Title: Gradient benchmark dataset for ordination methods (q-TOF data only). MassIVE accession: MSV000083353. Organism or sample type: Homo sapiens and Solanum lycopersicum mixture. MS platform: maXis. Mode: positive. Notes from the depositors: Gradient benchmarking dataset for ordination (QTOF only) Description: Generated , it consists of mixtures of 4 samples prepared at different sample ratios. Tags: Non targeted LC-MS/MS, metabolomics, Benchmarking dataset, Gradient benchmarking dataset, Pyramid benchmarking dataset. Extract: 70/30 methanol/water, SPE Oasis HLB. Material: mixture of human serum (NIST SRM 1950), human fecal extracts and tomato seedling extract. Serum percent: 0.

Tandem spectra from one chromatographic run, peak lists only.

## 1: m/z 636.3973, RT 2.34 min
(149.0949 14%)
(161.1320 9%)
(163.1109 7%)
(255.2102 49%)
(256.2139 9%)
(273.2205 8%)
(435.2735 34%)
(436.2764 9%)
(547.3619 18%)
(548.3655 7%)
(558.3785 8%)
(576.3884 100%)
(577.3918 36%)
(578.3981 10%)
(618.3995 11%)
(619.4028 4%)

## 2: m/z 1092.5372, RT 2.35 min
(145.0485 8%)
(149.0951 6%)
(163.0587 8%)
(255.2098 8%)
(273.2209 9%)
(295.1021 4%)
(325.1133 4%)
(1032.5372 100%)
(1033.5405 53%)
(1034.5449 19%)
(1074.5505 5%)

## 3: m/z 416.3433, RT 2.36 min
(107.0838 5%)
(114.0899 7%)
(124.1106 7%)
(126.1260 10%)
(133.0998 4%)
(135.1154 5%)
(145.0996 6%)
(147.1158 17%)
(159.1153 11%)
(161.1315 100%)
(162.1348 13%)
(163.1106 5%)
(173.1315 7%)
(199.1476 4%)
(255.2102 71%)
(256.2133 13%)
(273.2206 90%)
(274.2240 17%)
(398.3410 87%)
(399.3434 26%)

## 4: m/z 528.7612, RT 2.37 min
(97.0267 12%)
(107.0835 6%)
(114.0901 7%)
(115.0382 9%)
(124.1101 8%)
(126.1257 11%)
(127.0379 12%)
(145.0485 20%)
(147.1156 12%)
(161.1317 45%)
(162.1346 6%)
(163.0596 6%)
(242.0545 6%)
(255.2101 33%)
(256.2129 9%)
(273.2214 11%)
(329.0823 7%)
(358.1720 26%)
(398.3408 9%)
(416.3513 89%)
(417.3554 28%)
(447.7450 7%)
(457.2059 88%)
(457.7074 39%)
(458.2097 12%)
(458.3626 8%)
(462.7502 16%)
(463.2521 8%)
(479.1368 14%)
(519.7662 100%)
(520.2658 63%)
(520.7670 23%)
(521.2649 7%)

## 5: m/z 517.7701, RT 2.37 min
(97.0265 6%)
(115.0373 5%)
(127.0374 6%)
(145.0484 9%)
(161.1317 7%)
(255.2101 16%)
(273.2206 7%)
(416.3516 100%)
(417.3544 27%)
(418.3577 4%)

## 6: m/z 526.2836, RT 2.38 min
(85.0263 6%)
(97.0272 14%)
(107.0841 6%)
(114.0896 7%)
(115.0374 12%)
(124.1110 9%)
(126.1265 13%)
(127.0374 14%)
(133.0474 5%)
(145.0484 24%)
(145.1004 6%)
(147.1161 10%)
(159.1162 7%)
(161.1315 42%)
(163.0585 5%)
(255.2107 36%)
(256.2148 7%)
(273.2213 10%)
(329.0835 7%)
(358.1715 20%)
(398.3405 8%)
(416.3517 100%)
(417.3551 27%)
(435.2744 5%)
(447.7464 7%)
(453.7440 5%)
(457.2057 78%)
(457.7074 31%)
(458.2079 6%)
(458.3633 6%)
(462.7497 17%)
(463.2497 6%)
(479.1374 12%)
(519.7659 86%)
(520.2654 51%)
(520.7650 14%)

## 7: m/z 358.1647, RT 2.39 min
(97.0265 21%)
(98.9741 20%)
(105.0695 14%)
(107.0844 14%)
(109.1009 12%)
(110.9740 13%)
(126.1247 11%)
(133.0980 18%)
(145.1001 12%)
(147.1173 15%)
(158.9944 34%)
(159.1166 17%)
(161.1312 95%)
(162.1331 12%)
(170.9960 20%)
(173.1327 21%)
(177.0062 22%)
(182.0316 14%)
(182.9963 10%)
(189.0080 16%)
(191.0361 18%)
(194.9958 15%)
(201.0059 61%)
(207.0156 10%)
(213.0055 13%)
(219.0167 73%)
(237.0273 100%)
(242.0537 10%)
(255.0376 12%)
(255.2088 51%)
(256.2123 12%)
(261.0280 39%)
(273.2202 27%)
(279.0381 46%)
(316.2642 12%)
(345.0484 15%)

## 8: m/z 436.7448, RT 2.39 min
(161.1313 10%)
(255.2098 12%)
(273.2192 11%)
(398.3403 7%)
(416.3513 100%)
(417.3548 33%)

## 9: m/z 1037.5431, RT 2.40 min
(416.3512 6%)
(1034.5532 100%)
(1035.5568 82%)

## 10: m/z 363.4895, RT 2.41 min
(97.0276 19%)
(105.0707 9%)
(107.0832 12%)
(144.9574 11%)
(145.0996 10%)
(147.1163 23%)
(158.9731 16%)
(159.1152 8%)
(161.1306 56%)
(162.1332 8%)
(162.9658 9%)
(168.9596 8%)
(170.9744 12%)
(172.9529 11%)
(173.1337 18%)
(174.9668 20%)
(176.9830 8%)
(186.9677 29%)
(198.9681 33%)
(204.9768 22%)
(210.9690 19%)
(216.9790 46%)
(234.9899 100%)
(235.9939 14%)
(236.9882 13%)
(253.0016 11%)
(255.2092 33%)
(256.2127 10%)
(258.0022 12%)
(273.2210 28%)
(277.0002 67%)
(278.0014 9%)
(289.0005 24%)
(301.0017 10%)
(313.0004 20%)
(316.2641 9%)

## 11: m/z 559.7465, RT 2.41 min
(131.0840 8%)
(147.1163 8%)
(149.0947 28%)
(161.1310 35%)
(162.1305 8%)
(163.1105 12%)
(201.0051 7%)
(219.0176 8%)
(237.0308 17%)
(255.2086 15%)
(279.0410 11%)
(317.6834 12%)
(326.6882 14%)
(345.0454 12%)
(363.0586 22%)
(381.0701 12%)
(389.7052 20%)
(390.2087 12%)
(416.3513 39%)
(417.3558 12%)
(457.2064 63%)
(457.7051 29%)
(458.2124 11%)
(470.7328 18%)
(471.2330 11%)
(479.1435 7%)
(495.0994 8%)
(518.7585 11%)
(519.2609 10%)
(527.7623 100%)
(528.2639 58%)
(528.7686 33%)
(529.2722 13%)
(536.7556 24%)
(537.2523 8%)
(557.7762 11%)

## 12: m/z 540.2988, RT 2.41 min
(91.0380 8%)
(114.0890 8%)
(124.1111 9%)
(126.1282 10%)
(127.0389 12%)
(145.0472 22%)
(145.1008 8%)
(149.1324 6%)
(159.1150 7%)
(161.1317 15%)
(211.9786 8%)
(215.9696 6%)
(222.9671 5%)
(223.0612 5%)
(247.0365 21%)
(253.1980 6%)
(255.2109 40%)
(259.0377 6%)
(266.9918 5%)
(271.2043 6%)
(273.2223 13%)
(274.2303 6%)
(275.9950 15%)
(283.0377 6%)
(289.0656 7%)
(319.0570 10%)
(349.0312 8%)
(349.0697 33%)
(369.0338 7%)
(381.0648 6%)
(398.3454 17%)
(414.3388 9%)
(416.3512 100%)
(417.3517 19%)
(418.3606 10%)
(458.3603 6%)

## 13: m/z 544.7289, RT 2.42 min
(91.0387 5%)
(97.0269 7%)
(115.0369 7%)
(127.0374 5%)
(145.0482 12%)
(147.1167 5%)
(161.1327 18%)
(185.9609 4%)
(187.9767 5%)
(198.9661 4%)
(215.9679 7%)
(233.9823 4%)
(234.9872 9%)
(255.2092 25%)
(256.2141 4%)
(273.2182 16%)
(275.9902 25%)
(276.9981 14%)
(287.9882 9%)
(288.9984 8%)
(290.0078 6%)
(378.0259 17%)
(379.0308 7%)
(398.3407 10%)
(414.3345 13%)
(416.3516 100%)
(417.3560 22%)
(435.2737 7%)
(458.3641 5%)
(474.3506 9%)

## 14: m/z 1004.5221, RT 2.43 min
(97.0266 12%)
(114.0897 16%)
(115.0338 15%)
(133.0484 23%)
(144.1346 12%)
(145.0473 11%)
(211.0599 15%)
(223.0560 12%)
(241.0688 13%)
(255.2102 44%)
(259.0819 11%)
(273.2202 36%)
(295.1028 19%)
(398.3437 27%)
(399.3438 16%)
(416.3523 100%)
(417.3521 32%)
(435.2719 25%)
(578.4030 27%)
(579.4086 11%)
(872.4932 11%)
(986.5435 17%)
(1002.5321 47%)

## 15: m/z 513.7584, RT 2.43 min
(93.0693 5%)
(95.0823 5%)
(97.0248 9%)
(105.0667 6%)
(109.0997 6%)
(114.0909 7%)
(115.0386 11%)
(124.1082 13%)
(125.0963 5%)
(133.0481 6%)
(145.0522 10%)
(145.0999 6%)
(147.1168 17%)
(148.1188 6%)
(151.1104 5%)
(159.1155 7%)
(161.1312 58%)
(162.1377 7%)
(173.1307 10%)
(255.2104 27%)
(256.2080 5%)
(273.2185 12%)
(416.3535 100%)
(417.3574 20%)
(442.2001 17%)
(442.7035 14%)
(443.2032 6%)
(447.7444 6%)
(449.1263 17%)
(504.7595 54%)
(505.2610 20%)

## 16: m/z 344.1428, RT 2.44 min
(91.0530 5%)
(117.0321 21%)
(119.0463 10%)
(145.0269 98%)
(146.0316 8%)
(149.0592 14%)
(151.0741 17%)
(177.0538 100%)
(178.0562 14%)

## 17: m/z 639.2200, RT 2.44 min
(121.1008 5%)
(131.0835 10%)
(147.1173 7%)
(149.0926 21%)
(150.0982 4%)
(159.1117 5%)
(161.1311 12%)
(177.0515 8%)
(255.2095 62%)
(256.2138 11%)
(273.2231 11%)
(274.2190 4%)
(295.1116 5%)
(351.0849 29%)
(352.0909 5%)
(416.3488 4%)
(435.2747 38%)
(436.2754 12%)
(547.3654 22%)
(548.3708 8%)
(558.3806 9%)
(559.3758 6%)
(576.3858 100%)
(577.3926 45%)
(578.3933 16%)
(579.3942 4%)
(602.0237 17%)
(618.3997 10%)
(619.4071 4%)
(636.4131 28%)
(637.4150 20%)

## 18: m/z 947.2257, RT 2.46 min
(97.0261 7%)
(167.0676 7%)
(207.0642 45%)
(208.0679 5%)
(273.0364 7%)
(301.0347 41%)
(302.0406 8%)
(303.0871 6%)
(321.0953 10%)
(327.0451 8%)
(353.0295 7%)
(371.0426 7%)
(397.0536 5%)
(423.0789 6%)
(467.0633 4%)
(479.0949 17%)
(480.1027 4%)
(485.0678 15%)
(486.0674 6%)
(507.0950 10%)
(525.0956 5%)
(603.1164 6%)
(621.1188 24%)
(622.1243 5%)
(639.0396 5%)
(639.1330 100%)
(640.1379 34%)
(641.1386 9%)

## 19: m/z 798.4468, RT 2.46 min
(127.0388 8%)
(145.0473 11%)
(149.0961 14%)
(163.0606 9%)
(163.1072 5%)
(177.0557 4%)
(255.2094 58%)
(256.2156 11%)
(273.2230 17%)
(597.3215 12%)
(709.4193 11%)
(710.4113 5%)
(720.4286 5%)
(738.3685 7%)
(738.4388 100%)
(739.4483 34%)
(740.4493 8%)
(780.4423 9%)
(780.4971 4%)

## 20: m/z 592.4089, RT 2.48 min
(84.0757 4%)
(140.1386 5%)
(161.1306 4%)
(253.1945 10%)
(254.1969 4%)
(255.2100 14%)
(273.2228 5%)
(572.3945 12%)
(573.3937 5%)
(574.4064 6%)
(590.4026 100%)
(592.4151 35%)

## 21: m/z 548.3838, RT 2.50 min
(114.0910 15%)
(121.0975 5%)
(124.1105 7%)
(126.1246 5%)
(131.0838 9%)
(144.1384 6%)
(146.1061 6%)
(147.1127 10%)
(149.1262 5%)
(151.1127 5%)
(159.1177 7%)
(161.1323 32%)
(163.0594 6%)
(163.1486 7%)
(185.0473 4%)
(198.9680 5%)
(199.1494 5%)
(206.1618 5%)
(234.9819 4%)
(253.1955 8%)
(255.2087 100%)
(256.2105 27%)
(273.2218 7%)
(295.0942 5%)
(327.1083 4%)
(369.1326 4%)
(398.3386 8%)
(405.2620 15%)
(406.2621 7%)
(407.2643 4%)
(414.3346 5%)
(416.3477 13%)
(417.3540 7%)
(494.0016 6%)
(530.3875 49%)
(531.3836 14%)

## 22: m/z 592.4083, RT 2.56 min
(127.0391 5%)
(138.1265 7%)
(140.1418 18%)
(145.0490 4%)
(145.0983 6%)
(147.1156 12%)
(151.1099 4%)
(159.1205 6%)
(161.1302 39%)
(162.1346 5%)
(179.1465 6%)
(253.1918 5%)
(255.2092 83%)
(256.2123 13%)
(273.2198 8%)
(274.2214 5%)
(435.2712 9%)
(436.2709 4%)
(574.4103 100%)
(575.4167 32%)
(576.4128 7%)
(590.4048 7%)

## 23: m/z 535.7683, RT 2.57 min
(81.0682 32%)
(95.0455 33%)
(98.0337 22%)
(107.0800 22%)
(109.0259 23%)
(115.0358 29%)
(128.1038 30%)
(130.0883 18%)
(138.1253 34%)
(140.1376 73%)
(145.0474 63%)
(145.0976 39%)
(161.1333 48%)
(163.0603 26%)
(163.1167 20%)
(187.1453 20%)
(195.1147 26%)
(197.0894 28%)
(255.2100 30%)
(256.2246 18%)
(259.0847 31%)
(273.0707 20%)
(273.2167 18%)
(289.1243 19%)
(291.1675 19%)
(329.0923 21%)
(347.0958 27%)
(412.3567 23%)
(416.3499 23%)
(430.3626 100%)
(431.3733 42%)
(470.2628 22%)
(479.1338 56%)
(526.7613 39%)
(527.2842 29%)
(533.2593 19%)

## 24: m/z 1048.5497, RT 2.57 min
(149.0588 51%)
(163.0619 53%)
(177.0562 51%)
(207.0614 48%)
(325.1126 100%)
(339.0848 49%)
(412.3337 50%)
(413.3616 79%)
(430.3740 93%)
(518.0100 48%)
(677.1433 60%)
(751.7933 55%)
(796.0964 57%)
(810.7911 55%)
(1046.5425 57%)
(1046.5930 57%)

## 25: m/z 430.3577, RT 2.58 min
(97.0607 37%)
(105.0695 23%)
(121.1067 22%)
(123.1133 22%)
(131.0855 23%)
(140.1420 31%)
(147.1138 26%)
(161.1294 44%)
(162.1382 30%)
(167.0729 31%)
(173.1337 22%)
(179.1077 22%)
(215.1835 27%)
(229.8759 22%)
(234.9908 32%)
(255.2118 81%)
(269.1899 45%)
(271.2073 31%)
(273.2217 68%)
(285.1820 44%)
(287.1995 60%)
(395.3198 30%)
(410.2978 28%)
(411.3059 25%)
(412.3227 100%)
(412.3568 87%)
(413.3624 48%)
(428.3179 52%)

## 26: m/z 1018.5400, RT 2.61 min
(114.0910 30%)
(115.0307 30%)
(129.0563 48%)
(140.0791 23%)
(163.0446 37%)
(177.0527 28%)
(180.0704 28%)
(187.1043 30%)
(255.2082 82%)
(385.1744 23%)
(416.3586 100%)
(578.4021 36%)
(932.3063 27%)
(1000.5349 30%)

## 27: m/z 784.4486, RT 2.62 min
(114.0896 10%)
(147.1169 6%)
(161.1315 5%)
(207.0651 100%)
(208.0695 14%)
(255.2095 37%)
(256.2127 5%)
(273.2253 6%)
(293.0760 5%)
(307.0963 7%)
(325.1040 37%)
(326.1133 5%)
(351.0877 14%)
(352.0914 6%)
(369.1197 26%)
(370.1163 6%)
(462.1914 15%)
(641.3353 18%)
(642.3351 7%)
(766.4519 19%)
(767.4597 6%)
(768.4491 4%)

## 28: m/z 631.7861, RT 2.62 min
(105.0693 5%)
(109.0983 9%)
(124.1136 5%)
(126.1249 6%)
(133.0985 7%)
(145.0488 6%)
(149.1345 5%)
(161.1313 18%)
(163.0377 7%)
(175.0376 22%)
(207.0645 100%)
(208.0691 15%)
(213.1682 4%)
(255.2066 8%)
(273.2306 9%)
(369.1133 10%)
(416.3504 33%)
(417.3578 9%)
(479.1411 7%)
(560.2398 7%)
(565.7700 4%)
(578.4042 7%)
(622.0314 5%)
(622.8005 8%)
(623.2970 5%)

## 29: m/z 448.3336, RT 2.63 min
(91.0498 7%)
(107.0858 6%)
(109.1015 7%)
(114.0872 10%)
(119.0825 10%)
(121.0994 10%)
(124.1088 7%)
(126.1256 11%)
(133.0977 6%)
(135.1211 6%)
(145.1000 26%)
(147.1147 16%)
(159.1187 7%)
(161.1318 17%)
(173.0901 6%)
(173.1319 29%)
(174.1326 8%)
(187.1458 16%)
(191.1071 12%)
(193.1195 7%)
(205.1196 6%)
(215.1806 6%)
(227.1810 8%)
(228.1797 6%)
(229.1572 7%)
(231.1408 7%)
(251.1782 13%)
(269.1887 25%)
(275.1979 14%)
(276.2043 8%)
(287.2005 95%)
(288.2041 20%)
(305.2097 43%)
(306.2158 7%)
(430.3306 100%)
(431.3348 34%)

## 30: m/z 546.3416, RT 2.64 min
(110.0697 25%)
(156.0761 100%)
(157.0781 7%)
(319.2405 6%)
(337.2513 13%)
(338.2546 4%)
(446.3168 5%)
(492.3225 45%)
(493.3260 13%)
(510.3343 41%)
(511.3341 14%)
(528.3417 31%)
(529.3449 12%)

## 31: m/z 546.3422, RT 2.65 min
(110.0697 33%)
(156.0756 100%)
(157.0776 9%)
(319.2443 5%)
(337.2507 16%)
(446.3133 6%)
(474.3076 4%)
(492.3205 35%)
(493.3228 12%)
(510.3343 35%)
(511.3368 11%)
(528.3413 29%)
(529.3498 12%)

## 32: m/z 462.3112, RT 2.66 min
(93.0653 8%)
(114.0921 10%)
(124.1096 10%)
(131.0743 7%)
(133.0976 9%)
(140.1414 5%)
(145.0878 6%)
(147.1162 8%)
(159.1177 6%)
(161.1303 11%)
(172.1257 7%)
(173.1307 9%)
(185.0930 7%)
(193.1233 7%)
(195.1092 11%)
(197.1339 6%)
(199.1445 6%)
(211.1466 10%)
(237.1615 25%)
(238.1733 5%)
(244.1453 9%)
(255.1717 8%)
(265.1529 5%)
(269.1909 6%)
(273.1872 100%)
(273.2234 7%)
(274.1836 9%)
(281.1765 11%)
(283.1672 18%)
(284.1809 6%)
(301.1817 70%)
(302.1858 12%)
(319.1938 8%)
(340.2194 6%)
(444.3130 80%)
(445.3108 22%)

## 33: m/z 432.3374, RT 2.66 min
(121.1027 8%)
(131.0804 6%)
(135.1185 4%)
(140.1092 5%)
(147.1165 13%)
(159.1121 7%)
(161.1305 48%)
(162.1331 6%)
(163.1130 4%)
(173.1317 5%)
(185.1317 5%)
(213.1605 5%)
(251.1781 5%)
(255.2112 34%)
(256.2156 6%)
(273.2211 100%)
(274.2216 12%)
(275.2270 4%)
(385.3219 8%)
(413.3247 7%)
(414.3365 87%)
(415.3389 31%)
(416.3364 6%)
(430.3283 11%)

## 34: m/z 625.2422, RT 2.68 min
(201.0539 5%)
(323.0901 4%)
(460.1750 5%)
(475.9933 4%)
(477.9897 6%)
(540.0060 16%)
(541.0092 4%)
(558.0165 5%)
(622.0290 100%)
(623.0318 32%)

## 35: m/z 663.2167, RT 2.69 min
(139.0824 24%)
(145.0635 28%)
(177.0559 27%)
(205.0830 33%)
(271.1466 34%)
(340.0581 27%)
(393.0717 24%)
(540.0056 39%)
(542.1739 24%)
(602.0262 100%)
(622.0303 57%)
(640.9945 28%)

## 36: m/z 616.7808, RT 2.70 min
(115.0399 11%)
(121.0644 11%)
(124.1111 11%)
(127.0358 20%)
(134.1025 9%)
(147.0453 15%)
(147.1136 10%)
(159.1202 13%)
(161.1317 27%)
(163.0607 11%)
(175.0854 11%)
(175.1136 9%)
(177.0536 100%)
(178.0558 20%)
(195.1001 10%)
(203.0752 9%)
(253.1897 14%)
(255.2104 24%)
(291.9345 12%)
(311.9581 9%)
(339.1068 14%)
(339.2170 10%)
(393.9681 10%)
(413.9860 9%)
(416.3479 31%)
(417.3499 13%)
(457.9731 8%)
(540.0024 39%)
(545.2266 10%)
(545.2598 8%)
(557.9977 20%)
(579.3908 9%)
(607.7953 13%)
(608.7936 10%)
(614.3491 9%)

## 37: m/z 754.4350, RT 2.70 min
(81.0697 7%)
(126.1283 13%)
(144.1376 9%)
(159.1147 6%)
(161.1343 15%)
(173.1276 6%)
(177.0543 100%)
(178.0558 12%)
(255.2109 38%)
(305.0787 8%)
(312.0942 6%)
(339.1087 8%)
(359.0855 6%)
(416.3542 9%)
(417.3515 6%)
(435.2721 7%)
(611.3316 10%)
(612.3154 10%)
(736.4444 12%)
(737.4053 6%)
(737.4412 8%)

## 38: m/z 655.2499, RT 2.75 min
(121.0640 11%)
(151.0754 18%)
(164.0706 9%)
(178.0540 7%)
(201.0546 57%)
(202.0531 11%)
(231.0652 15%)
(235.0840 9%)
(265.0923 7%)
(267.0934 7%)
(282.0854 9%)
(291.0639 10%)
(293.0825 17%)
(294.0798 7%)
(297.1094 30%)
(312.1036 11%)
(321.0774 40%)
(322.0828 20%)
(323.0905 100%)
(324.0934 20%)
(325.1095 10%)
(326.1069 10%)
(327.1235 8%)
(351.0884 20%)
(353.0946 24%)
(354.0771 6%)
(354.0991 7%)
(364.1213 9%)
(394.1319 12%)
(460.1773 34%)
(488.1701 13%)
(489.1776 9%)
(490.1849 23%)
(491.1829 9%)
(518.1863 16%)
(622.0488 7%)

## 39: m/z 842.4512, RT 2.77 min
(164.0632 31%)
(207.0636 39%)
(320.2174 32%)
(321.0926 40%)
(335.1559 34%)
(342.1051 36%)
(622.0284 36%)
(805.2227 33%)
(840.4534 100%)

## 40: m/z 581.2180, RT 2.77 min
(95.0868 4%)
(159.1212 7%)
(161.1308 14%)
(164.0691 4%)
(247.0681 9%)
(255.2100 19%)
(256.2121 13%)
(263.0717 7%)
(265.0860 28%)
(266.0881 12%)
(273.2210 6%)
(291.0652 17%)
(292.0734 5%)
(493.2032 6%)
(560.3979 19%)
(561.4028 7%)
(578.3039 5%)
(578.4044 100%)
(579.4102 74%)
